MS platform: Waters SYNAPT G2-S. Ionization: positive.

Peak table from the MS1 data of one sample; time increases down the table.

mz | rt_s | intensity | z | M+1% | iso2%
433.242 | 1416 | 5.2e2 | 1 | 44 | -
279.093 | 1417 | 5.8e2 | - | - | -
279.094 | 1423 | 5.3e2 | 1 | 15 | -
477.262 | 1425 | 5.0e2 | - | - | -
147.011 | 1426 | 3.4e2 | - | - | -
432.249 | 1427 | 3.3e2 | - | - | -
351.196 | 1427 | 5.4e2 | - | - | -
477.265 | 1430 | 3.1e2 | - | - | -
433.236 | 1431 | 3.0e2 | - | - | -
432.255 | 1437 | 3.8e2 | - | - | -
147.011 | 1441 | 4.0e2 | - | - | -
351.195 | 1444 | 3.6e2 | - | - | -
279.094 | 1446 | 3.1e2 | - | - | -
351.194 | 1453 | 3.1e2 | - | - | -
279.093 | 1463 | 4.0e2 | - | - | -
279.097 | 1464 | 3.5e2 | - | - | -
147.011 | 1482 | 4.0e2 | - | - | -
279.093 | 1488 | 3.9e2 | - | - | -
279.096 | 1490 | 3.4e2 | - | - | -
